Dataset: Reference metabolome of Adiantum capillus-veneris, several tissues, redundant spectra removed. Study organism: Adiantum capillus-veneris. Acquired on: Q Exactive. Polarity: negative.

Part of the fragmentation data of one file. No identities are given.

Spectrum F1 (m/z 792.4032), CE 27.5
m/z,I(rel) [%]
61.9883,100

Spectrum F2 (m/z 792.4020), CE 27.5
m/z,I(rel) [%]
61.9883,100

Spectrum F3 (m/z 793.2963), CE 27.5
m/z,I(rel) [%]
61.9883,33
73.0295,4
99.9258,10
116.9286,100
117.0194,7
117.9286,4

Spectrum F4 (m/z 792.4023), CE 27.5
m/z,I(rel) [%]
61.9883,100

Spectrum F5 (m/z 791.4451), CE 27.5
m/z,I(rel) [%]
91.0553,4
107.0502,15
135.0452,100
181.0506,6
215.1075,8
277.1079,41
295.1188,6
339.1082,18

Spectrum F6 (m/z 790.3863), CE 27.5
m/z,I(rel) [%]
61.9883,100

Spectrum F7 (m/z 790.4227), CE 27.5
m/z,I(rel) [%]
61.9883,100

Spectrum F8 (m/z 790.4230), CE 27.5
m/z,I(rel) [%]
61.9883,100

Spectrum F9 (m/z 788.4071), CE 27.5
m/z,I(rel) [%]
61.9883,100

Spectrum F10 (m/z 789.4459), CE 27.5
m/z,I(rel) [%]
60.9931,20
88.9881,100
699.4494,6

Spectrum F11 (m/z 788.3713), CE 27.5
m/z,I(rel) [%]
61.9883,100

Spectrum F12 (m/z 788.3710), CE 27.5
m/z,I(rel) [%]
61.9883,100

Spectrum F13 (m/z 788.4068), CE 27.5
m/z,I(rel) [%]
61.9883,100

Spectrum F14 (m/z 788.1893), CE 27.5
m/z,I(rel) [%]
61.9883,56
151.0037,4
227.0349,32
255.0297,65
256.0354,7
284.0326,100
285.0391,22
372.1080,5
725.1935,82
726.1960,13

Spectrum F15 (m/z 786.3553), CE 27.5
m/z,I(rel) [%]
61.9883,100

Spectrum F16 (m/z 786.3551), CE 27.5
m/z,I(rel) [%]
61.9883,100

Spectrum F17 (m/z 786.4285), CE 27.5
m/z,I(rel) [%]
61.9883,100

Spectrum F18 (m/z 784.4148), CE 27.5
m/z,I(rel) [%]
61.9883,100
80.9652,8
784.4229,9

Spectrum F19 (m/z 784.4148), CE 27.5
m/z,I(rel) [%]
61.9883,100
80.9651,6
784.4233,8

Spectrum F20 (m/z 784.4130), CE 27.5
m/z,I(rel) [%]
61.9883,100

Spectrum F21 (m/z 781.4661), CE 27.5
m/z,I(rel) [%]
61.9884,100
73.0504,34
120.9989,36
167.0094,36
180.9732,40
253.0380,38
570.7786,38

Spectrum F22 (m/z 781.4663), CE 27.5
m/z,I(rel) [%]
61.9883,100
78.9591,40
189.1283,14
200.1711,14
239.7835,18
654.2581,16

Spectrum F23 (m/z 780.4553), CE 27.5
m/z,I(rel) [%]
61.9883,100
80.9652,21
94.9808,6
133.0295,7
135.0453,16
161.0245,23
179.0351,7
225.0075,5
699.4470,45
700.4524,8

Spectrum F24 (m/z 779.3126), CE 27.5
m/z,I(rel) [%]
91.0554,4
107.0503,12
135.0452,100
151.0400,5
177.0920,8
205.0870,11
277.1080,31
321.0976,18

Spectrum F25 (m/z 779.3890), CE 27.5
m/z,I(rel) [%]
61.9883,10
71.0139,8
79.9573,14
80.9652,81
94.9809,18
148.9912,7
164.9862,15
225.0072,22
255.2333,8
779.3893,100

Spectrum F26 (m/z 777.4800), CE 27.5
m/z,I(rel) [%]
61.9883,13
71.0138,5
101.0244,5
169.0871,13
235.0823,9
253.0928,14
263.1653,9
277.2172,100
278.2209,8
281.1758,21

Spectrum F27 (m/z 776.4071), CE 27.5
m/z,I(rel) [%]
61.9883,100

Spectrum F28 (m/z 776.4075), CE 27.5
m/z,I(rel) [%]
61.9883,100

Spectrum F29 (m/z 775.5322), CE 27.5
m/z,I(rel) [%]
61.9883,100

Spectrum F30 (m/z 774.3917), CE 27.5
m/z,I(rel) [%]
61.9883,100

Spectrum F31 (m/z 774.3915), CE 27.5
m/z,I(rel) [%]
61.9883,100

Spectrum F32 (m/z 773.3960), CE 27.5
m/z,I(rel) [%]
135.0454,6
150.0686,46
163.0763,10
164.0842,10
179.1077,19
464.3139,6
479.3373,8
525.3426,20
729.4062,100
730.4092,18

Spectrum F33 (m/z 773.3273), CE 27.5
m/z,I(rel) [%]
61.9883,23
78.9590,17
96.9601,100
96.9694,22

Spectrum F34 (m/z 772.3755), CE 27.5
m/z,I(rel) [%]
61.9883,100
71.0138,5
116.9286,13
117.9287,5
197.1183,38
249.1859,8
277.2171,13
709.3806,68
710.3813,12

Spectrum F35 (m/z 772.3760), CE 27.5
m/z,I(rel) [%]
61.9883,100
123.0816,4
169.0870,6
277.2171,14
709.3798,26
710.3831,6

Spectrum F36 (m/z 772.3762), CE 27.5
m/z,I(rel) [%]
61.9883,100
78.9591,11
96.9601,69
96.9694,15

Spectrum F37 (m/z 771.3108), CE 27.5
m/z,I(rel) [%]
61.9883,14
73.0294,4
99.9258,12
116.9286,100
117.0194,7
117.9287,5

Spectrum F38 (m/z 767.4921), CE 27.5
m/z,I(rel) [%]
60.9931,16
88.9880,100
89.0244,4

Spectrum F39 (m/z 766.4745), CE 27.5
m/z,I(rel) [%]
61.9883,100
133.0298,5
135.0453,12
161.0244,18
179.0351,6
703.4784,41
704.4827,9

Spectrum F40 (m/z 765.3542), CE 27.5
m/z,I(rel) [%]
60.9931,17
88.9881,100
89.0244,13

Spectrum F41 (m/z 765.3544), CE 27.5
m/z,I(rel) [%]
60.9930,17
88.9880,100
89.0244,15

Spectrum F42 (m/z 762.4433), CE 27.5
m/z,I(rel) [%]
61.9883,100
133.0296,7
135.0453,14
161.0244,23
179.0349,7
699.4470,43
700.4496,9

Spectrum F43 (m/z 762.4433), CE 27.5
m/z,I(rel) [%]
61.9883,100
133.0295,7
135.0453,16
161.0244,22
179.0349,6
699.4473,43
700.4506,9

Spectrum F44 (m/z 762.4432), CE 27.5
m/z,I(rel) [%]
61.9883,100
135.0453,5
161.0245,6
699.4472,14

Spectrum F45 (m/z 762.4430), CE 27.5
m/z,I(rel) [%]
61.9883,100
133.0296,7
135.0453,15
161.0244,24
179.0349,7
699.4470,44
700.4502,10

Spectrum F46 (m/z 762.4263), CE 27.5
m/z,I(rel) [%]
61.9883,100

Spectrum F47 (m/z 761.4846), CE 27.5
m/z,I(rel) [%]
59.0138,7
61.9883,35
195.1390,8
223.1337,5
249.1858,100
250.1894,7
253.0928,17
275.2014,13
293.2122,87
294.2152,8

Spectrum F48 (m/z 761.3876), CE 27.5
m/z,I(rel) [%]
59.0138,9
61.9883,100
78.9589,16
152.9960,8
161.0244,4
249.1864,10
277.2174,12
278.2198,4
690.8666,5
761.3900,8

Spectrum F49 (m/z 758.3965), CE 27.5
m/z,I(rel) [%]
61.9883,100

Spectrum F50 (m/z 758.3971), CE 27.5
m/z,I(rel) [%]
61.9883,100

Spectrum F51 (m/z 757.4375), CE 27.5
m/z,I(rel) [%]
59.0138,15
61.9883,45
78.9591,4
151.0764,22
169.0869,42
235.0826,5
253.0930,13
255.2326,8
277.2170,100
278.2203,11

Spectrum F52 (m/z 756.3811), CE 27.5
m/z,I(rel) [%]
61.9883,100

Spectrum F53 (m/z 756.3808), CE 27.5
m/z,I(rel) [%]
61.9883,100

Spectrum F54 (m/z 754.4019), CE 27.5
m/z,I(rel) [%]
61.9883,100

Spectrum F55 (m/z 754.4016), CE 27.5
m/z,I(rel) [%]
61.9883,100

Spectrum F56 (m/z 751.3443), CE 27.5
m/z,I(rel) [%]
78.9590,21
96.9601,100
96.9696,28

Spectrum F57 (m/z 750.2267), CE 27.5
m/z,I(rel) [%]
61.9883,100

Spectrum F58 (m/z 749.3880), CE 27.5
m/z,I(rel) [%]
61.9883,67
96.9604,16
126.9042,31
201.1129,46
209.1180,77
223.1341,16
227.1288,37
249.1862,100
253.0921,27
695.3974,16

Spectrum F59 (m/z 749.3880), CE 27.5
m/z,I(rel) [%]
61.9883,67
96.9604,16
126.9042,31
201.1129,46
209.1180,77
223.1341,16
227.1288,37
249.1862,100
253.0921,27
695.3974,16

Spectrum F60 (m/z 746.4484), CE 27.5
m/z,I(rel) [%]
61.9883,100

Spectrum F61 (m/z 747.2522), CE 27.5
m/z,I(rel) [%]
59.0138,100
61.9883,6
512.1326,11
526.1495,11
601.1956,4
614.2017,81
615.2042,20
646.1940,10
687.2286,6
747.2520,58

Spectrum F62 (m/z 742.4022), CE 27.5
m/z,I(rel) [%]
61.9883,100

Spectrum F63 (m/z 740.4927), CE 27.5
m/z,I(rel) [%]
61.9883,100

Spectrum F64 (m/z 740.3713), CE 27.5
m/z,I(rel) [%]
61.9883,100

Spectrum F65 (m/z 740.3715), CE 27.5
m/z,I(rel) [%]
61.9883,100

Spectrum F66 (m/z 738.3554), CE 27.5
m/z,I(rel) [%]
61.9883,100

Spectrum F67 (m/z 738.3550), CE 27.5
m/z,I(rel) [%]
61.9883,100

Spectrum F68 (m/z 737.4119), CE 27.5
m/z,I(rel) [%]
59.0138,20
78.9591,12
191.1077,9
209.1182,100
249.1858,57
253.0926,10
255.2329,7
277.2169,14
445.2075,17
737.4112,15

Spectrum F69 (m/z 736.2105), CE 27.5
m/z,I(rel) [%]
61.9883,100
80.9169,6

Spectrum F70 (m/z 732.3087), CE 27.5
m/z,I(rel) [%]
61.9883,100

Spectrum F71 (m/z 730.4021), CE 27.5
m/z,I(rel) [%]
61.9883,100

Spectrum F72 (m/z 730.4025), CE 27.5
m/z,I(rel) [%]
61.9883,100

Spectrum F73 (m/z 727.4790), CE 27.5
m/z,I(rel) [%]
133.0296,25
134.0377,9
135.0453,53
137.0244,5
161.0244,69
162.0275,4
179.0349,21
285.2062,4
429.2275,8
727.4789,100

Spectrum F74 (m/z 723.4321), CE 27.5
m/z,I(rel) [%]
59.0138,6
61.9883,5
78.9590,4
83.0503,4
209.1182,100
210.1212,5
227.1288,12
253.0927,10
277.2171,79
278.2206,6

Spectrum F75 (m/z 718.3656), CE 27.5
m/z,I(rel) [%]
61.9883,100
97.0659,7
133.0295,5
135.0452,11
161.0244,20
162.0277,5
179.0349,5
277.2171,6
655.3698,12

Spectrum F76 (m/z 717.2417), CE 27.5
m/z,I(rel) [%]
59.0138,100
61.9883,56
133.0295,11
135.0453,27
161.0244,42
496.1385,18
571.1832,13
599.2150,33
657.2199,19
717.2432,84

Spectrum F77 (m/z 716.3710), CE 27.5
m/z,I(rel) [%]
61.9883,100

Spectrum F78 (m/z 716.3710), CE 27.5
m/z,I(rel) [%]
61.9883,100

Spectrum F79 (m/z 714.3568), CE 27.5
m/z,I(rel) [%]
61.9883,100

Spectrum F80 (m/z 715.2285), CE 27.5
m/z,I(rel) [%]
96.9601,100
232.0849,5
454.1982,9
617.2612,17

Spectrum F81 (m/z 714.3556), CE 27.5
m/z,I(rel) [%]
61.9883,100

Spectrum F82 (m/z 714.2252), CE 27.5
m/z,I(rel) [%]
61.9883,100

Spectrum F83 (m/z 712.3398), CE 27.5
m/z,I(rel) [%]
61.9883,100

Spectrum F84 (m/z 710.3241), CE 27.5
m/z,I(rel) [%]
61.9883,100

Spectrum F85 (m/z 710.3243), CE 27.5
m/z,I(rel) [%]
61.9883,100

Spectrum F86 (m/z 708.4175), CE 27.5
m/z,I(rel) [%]
61.9883,100
80.9651,6

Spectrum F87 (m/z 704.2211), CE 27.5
m/z,I(rel) [%]
61.9883,100

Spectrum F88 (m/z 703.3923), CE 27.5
m/z,I(rel) [%]
59.0138,41
119.0505,8
133.0143,4
147.0452,100
165.0557,87
207.0661,62

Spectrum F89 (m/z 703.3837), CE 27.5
m/z,I(rel) [%]
61.9882,30
78.9591,18
133.0294,42
135.0453,71
136.0487,17
161.0243,100
162.0275,23
179.0345,22
255.2335,37
256.2359,14

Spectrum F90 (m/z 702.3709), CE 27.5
m/z,I(rel) [%]
61.9883,100

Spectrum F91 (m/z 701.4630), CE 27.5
m/z,I(rel) [%]
133.0295,25
134.0376,11
135.0452,57
137.0244,6
161.0244,76
162.0277,4
179.0349,21
285.2071,3
429.2278,6
701.4625,100

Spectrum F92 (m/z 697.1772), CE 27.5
m/z,I(rel) [%]
59.0138,100

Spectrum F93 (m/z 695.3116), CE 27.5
m/z,I(rel) [%]
59.0138,100
78.9591,15
695.3090,49

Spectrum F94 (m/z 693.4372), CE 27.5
m/z,I(rel) [%]
59.0138,100
61.9883,13
150.0682,4
207.1022,4
281.1902,5
307.2060,5
325.2171,40
342.2196,7
343.2274,38

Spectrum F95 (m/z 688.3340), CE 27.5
m/z,I(rel) [%]
61.9883,69
133.0296,9
135.0453,23
145.0296,13
161.0244,24
179.0351,12
461.2912,19
479.3019,16
625.3379,100
626.3419,14

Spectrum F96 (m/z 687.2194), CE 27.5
m/z,I(rel) [%]
91.0553,4
107.0502,11
135.0452,100
151.0400,5
229.0618,5
277.1080,23
321.0978,15
365.1138,5

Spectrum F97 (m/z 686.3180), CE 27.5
m/z,I(rel) [%]
61.9883,69
133.0295,11
135.0453,25
145.0296,15
161.0245,29
179.0350,14
459.2741,19
477.2859,15
623.3219,100
624.3262,15

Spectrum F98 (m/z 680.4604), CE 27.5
m/z,I(rel) [%]
61.9883,100

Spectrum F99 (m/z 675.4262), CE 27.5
m/z,I(rel) [%]
59.0138,100
253.2170,6

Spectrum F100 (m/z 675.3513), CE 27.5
m/z,I(rel) [%]
59.0138,100
78.9591,4
179.0713,4
277.2166,7

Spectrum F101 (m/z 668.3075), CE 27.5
m/z,I(rel) [%]
61.9883,100
605.3120,4

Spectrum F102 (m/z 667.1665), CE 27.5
m/z,I(rel) [%]
59.0138,100
61.9883,7
199.0968,8
249.1855,6

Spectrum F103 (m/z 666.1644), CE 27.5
m/z,I(rel) [%]
59.0138,6
96.9601,100

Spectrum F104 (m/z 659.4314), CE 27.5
m/z,I(rel) [%]
59.0138,100

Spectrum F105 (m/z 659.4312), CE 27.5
m/z,I(rel) [%]
59.0138,100
78.9590,7

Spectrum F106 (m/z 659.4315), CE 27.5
m/z,I(rel) [%]
59.0138,100
61.9883,8
78.9591,7

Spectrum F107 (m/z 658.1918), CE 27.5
m/z,I(rel) [%]
59.0138,6
60.9930,18
88.9881,100

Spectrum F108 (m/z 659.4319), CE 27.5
m/z,I(rel) [%]
59.0138,100

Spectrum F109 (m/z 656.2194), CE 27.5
m/z,I(rel) [%]
134.0374,46
137.0247,7
149.0607,15
178.0271,28
193.0505,100
355.1031,9

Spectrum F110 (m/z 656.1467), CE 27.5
m/z,I(rel) [%]
61.9883,23
227.0349,21
229.0499,8
255.0297,39
256.0355,4
257.0457,7
284.0324,54
285.0400,68
593.1508,100
594.1552,11

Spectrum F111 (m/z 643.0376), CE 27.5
m/z,I(rel) [%]
59.0138,94
157.0355,5
174.9924,24
176.9814,7
201.0255,61
217.0028,100
343.0366,16
359.0145,80
360.0176,4
501.0260,7

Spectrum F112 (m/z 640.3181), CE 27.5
m/z,I(rel) [%]
61.9883,100

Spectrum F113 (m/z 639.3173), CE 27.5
m/z,I(rel) [%]
133.0296,28
134.0377,10
135.0452,54
137.0244,6
161.0244,75
179.0350,24
459.2748,10
477.2855,45
478.2885,4
639.3169,100

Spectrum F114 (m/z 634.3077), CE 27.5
m/z,I(rel) [%]
59.0138,70
61.9883,100
71.0137,4
467.3008,16
485.3111,6
497.2134,5
527.3222,9

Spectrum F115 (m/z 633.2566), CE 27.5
m/z,I(rel) [%]
61.9883,7
175.0876,9
201.0668,8
203.0826,53
222.1134,9
229.0616,100
247.0722,75
410.1354,61
470.1938,9
633.2567,9

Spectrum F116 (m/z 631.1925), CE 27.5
m/z,I(rel) [%]
59.0138,61
61.9883,100
359.1823,25

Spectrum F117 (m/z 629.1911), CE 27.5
m/z,I(rel) [%]
59.0137,5
96.9602,10
98.9560,6
99.9258,18
115.9208,39
116.9286,100
585.1993,6
629.1906,21

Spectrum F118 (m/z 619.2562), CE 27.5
m/z,I(rel) [%]
61.9883,15
78.9591,21
255.2328,12
416.1636,14
459.1825,100
473.1983,15
518.1948,41
532.2124,9
533.2191,97
619.2546,81
